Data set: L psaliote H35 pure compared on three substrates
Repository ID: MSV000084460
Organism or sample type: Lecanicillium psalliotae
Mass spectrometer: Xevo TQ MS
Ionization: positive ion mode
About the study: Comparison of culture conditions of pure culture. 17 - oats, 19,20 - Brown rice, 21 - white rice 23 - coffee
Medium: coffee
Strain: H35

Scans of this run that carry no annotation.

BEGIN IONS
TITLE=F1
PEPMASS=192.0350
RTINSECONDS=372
181.098 7
180.093 40
179.085 31
178.078 21
169.064 7
167.085 13
166.078 6
165.070 31
153.069 6
152.058 14
151.055 100
150.045 6
138.067 23
END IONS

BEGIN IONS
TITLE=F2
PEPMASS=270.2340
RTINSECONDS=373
199.146 100
185.133 89
88.076 68
END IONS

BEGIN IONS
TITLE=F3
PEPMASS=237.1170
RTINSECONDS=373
235.155 7
223.146 5
222.143 8
222.132 5
221.133 21
210.137 14
209.132 23
208.126 10
197.137 6
197.125 5
196.123 8
195.117 70
195.088 25
194.110 6
193.098 5
183.118 18
182.104 17
181.101 100
180.093 6
179.088 5
169.100 25
168.090 5
167.085 8
157.101 11
155.085 11
145.103 5
143.085 17
141.069 8
END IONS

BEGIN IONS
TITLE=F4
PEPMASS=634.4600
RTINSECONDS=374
634.464 100
616.450 2
602.443 2
585.436 1
584.434 2
575.446 1
574.443 2
560.432 1
543.418 1
542.419 3
525.411 1
524.406 3
328.184 1
310.183 1
287.183 1
286.179 7
282.184 1
269.171 1
268.170 7
264.176 1
258.190 1
258.148 2
251.167 1
250.159 1
240.174 1
240.140 1
222.127 1
212.143 1
END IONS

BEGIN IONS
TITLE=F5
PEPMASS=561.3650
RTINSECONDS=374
545.429 34
545.402 48
544.372 32
536.410 42
535.420 100
479.208 32
474.431 32
412.326 44
400.989 34
362.306 32
353.122 34
285.098 32
283.173 69
280.133 36
273.695 42
268.190 32
242.120 33
235.240 43
203.090 38
199.151 54
185.135 31
160.076 56
158.089 34
147.120 32
109.097 36
95.087 34
END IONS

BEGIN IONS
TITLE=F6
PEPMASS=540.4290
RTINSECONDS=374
540.434 29
523.392 10
523.348 11
512.389 15
511.391 32
437.304 11
340.328 26
340.307 16
328.204 26
327.202 100
311.288 10
284.295 14
283.268 13
283.175 15
260.087 10
256.264 13
239.148 30
221.132 11
202.091 25
189.131 9
177.111 64
174.049 11
160.076 39
133.085 89
89.061 97
END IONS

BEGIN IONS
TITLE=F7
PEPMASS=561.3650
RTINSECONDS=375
561.362 100
546.404 6
546.373 12
535.422 15
535.399 7
520.327 9
517.416 18
509.402 6
473.304 13
460.289 6
441.807 21
341.309 9
316.193 7
245.228 9
224.087 6
213.091 8
204.143 8
175.144 7
160.075 15
147.115 8
121.061 6
95.082 8
END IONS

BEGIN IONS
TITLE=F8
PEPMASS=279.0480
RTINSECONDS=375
202.053 11
201.046 100
END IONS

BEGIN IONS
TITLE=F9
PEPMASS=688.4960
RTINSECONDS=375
688.488 100
673.466 1
672.607 1
672.464 2
671.457 1
662.497 1
661.501 2
661.421 1
660.492 5
648.453 1
572.404 1
570.404 1
544.418 1
543.428 2
543.405 2
515.421 2
467.955 1
292.174 3
291.171 7
227.181 1
184.076 1
136.076 1
END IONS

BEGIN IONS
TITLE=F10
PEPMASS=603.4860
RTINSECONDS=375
595.912 19
588.366 41
587.420 23
586.355 24
585.979 46
575.418 26
574.427 35
551.328 26
530.446 19
521.385 26
466.237 37
446.323 23
443.283 19
431.304 25
428.770 22
322.178 34
321.235 100
268.173 21
263.241 28
254.084 23
252.896 24
121.103 21
107.084 21
END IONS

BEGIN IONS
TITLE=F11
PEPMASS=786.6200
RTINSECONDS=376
770.491 5
185.076 6
184.073 100
86.095 5
END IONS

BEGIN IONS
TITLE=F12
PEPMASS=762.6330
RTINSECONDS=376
762.623 100
760.591 1
747.459 1
744.512 1
602.361 1
581.482 1
501.404 3
501.391 1
500.395 11
499.373 2
498.373 4
483.390 2
480.371 5
457.228 3
456.360 1
409.301 1
387.131 1
368.101 1
309.089 1
246.069 1
212.098 1
211.089 2
186.074 1
185.075 2
184.072 21
160.075 1
124.999 2
86.099 2
END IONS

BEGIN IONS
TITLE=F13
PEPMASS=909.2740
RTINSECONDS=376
907.698 5
431.088 9
430.086 12
429.089 18
371.097 11
357.070 18
356.071 36
355.070 100
343.015 9
342.015 10
341.018 46
299.061 5
284.048 5
283.038 6
282.053 14
281.052 53
268.996 6
268.001 4
266.998 24
223.063 12
207.030 10
73.047 6
END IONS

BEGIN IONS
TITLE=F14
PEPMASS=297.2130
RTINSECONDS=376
282.274 4
281.055 5
280.103 4
270.144 5
263.141 11
257.263 4
256.265 100
256.241 9
255.254 7
242.201 5
241.192 18
235.155 7
228.185 6
227.177 26
216.177 6
215.893 6
215.173 7
213.165 14
204.093 5
199.151 8
173.131 8
147.108 4
END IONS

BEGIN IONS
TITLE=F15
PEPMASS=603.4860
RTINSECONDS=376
603.492 100
597.318 2
588.418 2
587.393 2
585.426 2
584.410 2
578.473 3
574.440 3
574.410 3
572.339 3
540.363 2
533.363 2
471.385 2
347.710 2
325.217 2
324.293 2
321.230 2
320.162 2
311.288 4
305.120 2
268.112 2
265.252 3
210.108 2
173.099 4
135.119 2
END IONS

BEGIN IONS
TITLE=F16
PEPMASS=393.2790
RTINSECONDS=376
377.311 45
376.303 51
374.733 15
355.283 14
353.286 31
353.245 15
335.267 17
323.238 47
309.221 17
305.193 22
297.107 18
269.192 28
269.172 37
268.198 21
268.180 100
267.171 49
254.857 14
239.192 22
232.211 16
225.161 29
213.170 29
211.155 19
183.119 15
171.119 19
129.066 18
END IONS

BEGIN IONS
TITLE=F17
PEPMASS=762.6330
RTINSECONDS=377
760.608 9
745.479 11
745.386 4
743.469 4
729.536 7
633.335 5
580.195 5
501.400 14
500.395 40
499.372 8
498.377 37
482.380 8
480.362 15
459.243 4
457.234 6
423.232 4
351.071 4
337.269 5
199.074 4
185.081 14
185.070 6
184.073 100
178.099 6
125.000 7
107.023 4
86.096 5
END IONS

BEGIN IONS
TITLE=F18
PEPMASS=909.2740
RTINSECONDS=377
498.371 6
430.088 9
429.088 24
371.104 11
357.067 18
356.070 41
355.070 100
343.017 10
342.016 14
341.018 46
282.052 12
281.049 31
268.994 6
268.003 8
266.999 16
223.066 9
207.034 6
73.047 6
END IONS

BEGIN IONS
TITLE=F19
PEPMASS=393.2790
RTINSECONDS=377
393.280 93
377.327 20
377.303 27
376.317 19
375.304 24
355.073 26
337.227 20
311.245 22
310.219 20
309.218 22
297.186 23
293.230 33
281.056 20
269.194 22
268.184 100
268.168 22
267.175 62
241.166 24
238.180 18
157.103 24
148.081 23
119.089 19
END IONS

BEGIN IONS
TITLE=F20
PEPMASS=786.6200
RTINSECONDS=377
786.609 14
185.084 4
184.073 100
124.999 5
86.096 10
END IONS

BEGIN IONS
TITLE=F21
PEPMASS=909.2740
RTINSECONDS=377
431.085 7
430.083 8
429.093 24
371.111 4
371.096 12
357.068 18
357.054 6
356.071 25
355.068 100
343.016 11
342.016 14
341.018 37
283.048 5
282.054 11
281.052 25
268.992 5
267.996 5
266.996 27
223.066 7
207.031 9
73.048 8
END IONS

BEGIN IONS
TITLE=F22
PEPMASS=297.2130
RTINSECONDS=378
283.170 9
283.036 8
281.048 58
280.728 10
280.222 9
279.267 14
269.176 9
269.160 12
268.169 8
259.132 14
257.266 24
257.146 8
256.262 100
253.192 8
253.042 8
227.180 12
215.891 12
213.164 18
199.145 9
195.120 10
177.060 9
172.165 14
171.119 13
121.104 13
95.083 12
81.073 9
END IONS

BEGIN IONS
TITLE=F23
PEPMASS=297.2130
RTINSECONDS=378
297.210 13
281.061 12
281.039 7
280.715 10
279.180 6
279.145 9
267.177 7
257.269 17
257.117 6
256.262 100
255.252 7
231.129 6
227.180 6
225.168 9
214.166 8
213.162 13
201.162 6
176.070 18
163.077 7
131.089 6
121.100 12
81.073 6
END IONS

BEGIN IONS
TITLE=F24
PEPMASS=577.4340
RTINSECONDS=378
575.423 12
562.383 19
561.425 21
560.401 13
559.431 25
549.427 17
402.356 24
401.351 74
400.360 12
300.115 13
160.076 100
160.065 27
END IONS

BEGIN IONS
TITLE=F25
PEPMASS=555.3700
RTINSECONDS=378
537.414 10
534.882 8
504.311 10
433.267 18
432.259 10
431.255 51
430.254 11
378.330 9
377.318 48
312.294 11
311.294 100
284.272 20
283.265 91
283.250 27
279.169 13
277.171 13
277.159 23
275.149 9
269.223 10
259.133 25
249.134 10
231.102 17
219.097 14
213.162 14
176.071 9
175.058 13
160.075 10
69.073 8
END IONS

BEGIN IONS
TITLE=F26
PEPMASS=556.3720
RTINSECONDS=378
539.145 14
525.365 13
518.965 13
515.424 13
509.380 23
433.261 11
432.268 15
431.266 24
431.244 18
378.326 21
377.319 86
337.288 18
337.186 12
312.302 30
311.294 100
283.272 35
283.259 60
279.183 11
259.139 23
253.198 19
251.178 16
219.101 26
202.085 19
191.075 48
179.071 16
176.071 12
171.116 17
145.062 11
END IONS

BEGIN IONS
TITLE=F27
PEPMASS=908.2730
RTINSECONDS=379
431.079 4
430.090 5
429.087 24
371.102 7
357.068 16
356.073 23
355.069 100
342.019 10
341.019 39
282.054 7
281.052 44
268.007 5
266.999 17
207.031 5
END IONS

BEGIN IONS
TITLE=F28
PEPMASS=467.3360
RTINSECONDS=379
451.339 30
450.337 100
449.348 6
424.322 6
423.348 5
422.341 17
309.297 6
308.294 32
160.078 4
END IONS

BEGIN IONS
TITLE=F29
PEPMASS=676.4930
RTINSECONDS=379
676.488 100
674.471 6
661.616 3
661.468 4
660.626 16
660.442 5
660.411 6
657.472 5
646.348 3
645.494 3
636.436 4
632.365 2
596.383 3
594.287 3
533.257 2
530.238 2
413.149 2
404.353 3
400.257 2
400.195 2
377.327 4
323.121 3
316.208 3
312.170 2
291.185 2
281.182 3
177.073 2
170.104 2
END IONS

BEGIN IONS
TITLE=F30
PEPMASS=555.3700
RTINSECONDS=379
537.375 27
433.265 26
432.264 30
431.257 89
429.239 22
403.220 19
394.287 16
378.329 48
377.318 100
311.304 18
311.291 35
283.273 51
283.260 50
279.173 26
277.158 25
265.268 17
259.126 21
252.191 18
219.103 50
217.094 20
199.097 21
191.071 46
191.056 17
179.069 33
176.070 20
174.055 50
105.073 18
END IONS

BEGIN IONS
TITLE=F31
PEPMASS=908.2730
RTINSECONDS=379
431.083 5
430.084 4
429.087 20
371.105 9
357.069 19
356.072 26
355.070 100
343.016 9
342.018 9
341.021 31
282.050 6
281.052 49
266.999 23
223.066 10
207.034 8
73.048 6
END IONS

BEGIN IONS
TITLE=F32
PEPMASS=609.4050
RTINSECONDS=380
593.384 27
591.406 39
548.432 21
377.324 100
329.214 23
314.225 37
313.222 91
313.208 46
313.181 54
311.207 58
311.166 22
293.152 27
285.187 91
281.192 22
279.173 30
277.208 21
265.121 21
253.198 21
251.180 36
233.075 38
225.161 78
198.141 24
179.137 36
161.138 27
160.072 25
135.122 28
129.072 38
105.072 23
END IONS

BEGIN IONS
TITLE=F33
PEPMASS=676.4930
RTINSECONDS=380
676.493 100
661.627 7
661.425 7
661.394 7
660.627 11
660.482 8
657.509 6
657.465 8
645.413 6
634.454 8
633.370 8
616.482 8
597.378 6
545.405 5
404.352 12
390.223 7
377.319 8
365.212 6
359.177 12
359.057 7
350.102 5
343.165 7
339.286 9
323.187 6
317.188 16
282.125 7
279.143 6
225.095 8
END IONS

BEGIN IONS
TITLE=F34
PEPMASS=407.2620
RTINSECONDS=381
392.298 8
391.299 19
365.285 14
365.263 9
327.274 6
311.244 9
285.186 52
284.176 100
283.170 29
281.150 16
269.151 7
268.175 8
267.176 45
266.170 12
265.161 14
255.138 13
241.157 6
228.147 10
227.142 17
209.133 18
201.126 10
197.131 9
161.132 6
159.118 8
83.087 7
69.067 9
END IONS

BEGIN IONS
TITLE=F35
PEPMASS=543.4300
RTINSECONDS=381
526.439 6
526.392 6
525.462 4
280.266 5
263.256 9
262.252 50
161.079 18
160.075 100
END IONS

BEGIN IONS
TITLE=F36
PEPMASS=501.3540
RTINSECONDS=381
464.291 8
463.280 100
262.252 8
144.080 5
END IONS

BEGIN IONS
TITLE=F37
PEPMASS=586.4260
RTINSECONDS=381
532.383 4
531.378 36
530.375 81
475.317 35
474.314 100
END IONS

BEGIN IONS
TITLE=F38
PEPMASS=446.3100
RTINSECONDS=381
429.335 69
429.080 19
428.327 100
415.228 11
410.326 12
409.309 61
407.315 15
400.334 45
343.024 21
342.019 18
341.019 82
323.192 13
299.152 12
218.119 13
191.115 31
188.154 12
187.113 14
187.034 25
165.091 20
162.051 20
160.081 13
155.014 16
138.060 13
135.063 16
131.079 11
126.054 14
121.069 13
109.104 14
END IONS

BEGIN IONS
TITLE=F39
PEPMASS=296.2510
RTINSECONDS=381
281.123 18
281.068 35
279.275 15
267.178 14
261.256 39
257.264 43
256.265 100
253.193 30
253.131 13
240.235 21
238.133 24
227.187 14
215.887 33
211.101 21
201.165 17
199.150 17
188.075 13
178.077 17
163.117 13
160.076 22
133.061 14
124.084 13
111.118 15
96.091 14
END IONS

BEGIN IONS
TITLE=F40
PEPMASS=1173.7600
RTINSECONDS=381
1155.657 5
1013.688 4
766.750 4
763.602 13
762.615 10
761.610 53
760.632 37
760.602 100
759.422 6
665.384 7
531.302 5
531.283 14
498.385 13
463.285 7
401.997 6
334.138 6
242.206 4
END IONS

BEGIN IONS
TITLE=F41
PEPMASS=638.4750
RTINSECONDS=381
638.477 100
636.425 1
620.461 1
358.234 1
340.223 1
283.275 1
END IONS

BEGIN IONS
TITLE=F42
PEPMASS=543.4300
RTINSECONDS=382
526.485 8
525.444 4
280.264 14
264.261 4
263.258 23
262.253 100
250.252 8
160.076 28
129.071 6
END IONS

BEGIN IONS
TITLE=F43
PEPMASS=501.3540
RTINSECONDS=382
464.284 9
463.279 100
423.393 5
281.049 5
145.086 9
144.082 17
END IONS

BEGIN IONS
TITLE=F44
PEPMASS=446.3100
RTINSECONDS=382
446.307 100
431.216 20
429.330 45
428.325 87
420.227 26
409.307 53
407.286 27
402.334 27
400.340 34
392.298 20
391.304 40
360.330 21
342.019 78
341.018 85
339.243 35
331.180 22
225.159 18
223.069 23
208.032 24
207.033 55
187.107 21
187.042 18
174.011 21
169.033 24
165.089 27
162.058 20
139.153 19
133.099 21
END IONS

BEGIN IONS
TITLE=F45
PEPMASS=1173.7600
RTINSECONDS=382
929.675 4
895.525 8
762.643 8
762.602 9
761.613 70
760.614 100
760.585 25
738.637 4
566.135 4
565.359 6
195.081 4
162.133 5
END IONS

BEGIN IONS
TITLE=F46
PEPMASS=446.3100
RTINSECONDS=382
446.308 97
431.325 19
429.328 24
428.322 39
427.319 26
412.711 24
409.317 56
407.298 19
407.276 28
405.273 26
400.335 25
400.313 23
386.341 34
346.694 20
343.008 34
341.016 100
324.994 26
239.178 22
223.065 19
215.184 28
215.110 19
192.141 29
183.114 24
165.099 55
163.106 19
147.066 21
135.093 20
123.118 31
END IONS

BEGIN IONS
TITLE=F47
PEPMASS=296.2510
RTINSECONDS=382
279.264 30
277.156 28
262.261 18
261.256 53
256.263 100
255.215 24
253.122 20
241.196 29
240.235 31
240.118 19
239.111 24
237.125 18
228.183 22
227.180 100
225.152 18
225.125 26
219.121 24
215.894 26
213.165 20
213.154 30
207.077 19
187.147 20
181.163 20
161.099 21
121.102 34
109.099 28
95.088 23
91.056 28
END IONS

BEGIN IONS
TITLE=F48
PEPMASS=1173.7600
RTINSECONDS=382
1157.624 4
827.516 4
763.615 9
762.610 21
761.611 91
760.606 100
749.496 5
665.380 6
609.429 4
589.497 4
511.291 6
498.381 14
480.370 7
380.327 6
341.014 4
279.220 4
END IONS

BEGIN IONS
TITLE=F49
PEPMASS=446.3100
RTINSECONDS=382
446.308 100
431.306 20
429.366 30
428.324 22
409.309 46
408.308 18
407.859 24
395.317 31
342.016 24
341.023 45
341.005 28
323.202 21
304.214 22
267.163 24
223.068 16
207.033 39
193.190 21
189.092 24
183.039 22
166.097 19
165.102 34
162.080 16
160.077 22
147.064 28
145.102 29
132.079 22
93.073 27
END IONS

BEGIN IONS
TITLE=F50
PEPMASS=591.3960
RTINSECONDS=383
591.398 100
589.424 7
575.420 13
575.392 6
574.398 9
573.405 29
564.441 23
563.443 11
561.344 7
337.268 6
313.178 6
296.179 11
295.164 13
279.230 8
279.180 10
277.160 15
267.176 13
265.167 6
264.263 15
252.269 7
247.145 7
197.132 6
195.060 6
191.093 6
183.133 6
169.106 7
145.099 8
81.071 9
END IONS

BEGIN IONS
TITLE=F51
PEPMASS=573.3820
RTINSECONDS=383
557.457 33
557.389 31
557.366 48
556.391 100
555.382 66
545.445 28
529.362 39
513.350 42
475.320 64
347.226 62
346.192 37
317.242 35
313.270 34
283.172 34
281.189 38
279.167 51
277.213 30
276.262 32
264.276 60
247.114 41
196.063 39
182.080 31
181.157 28
178.090 43
160.071 35
149.124 38
145.101 32
81.071 48
END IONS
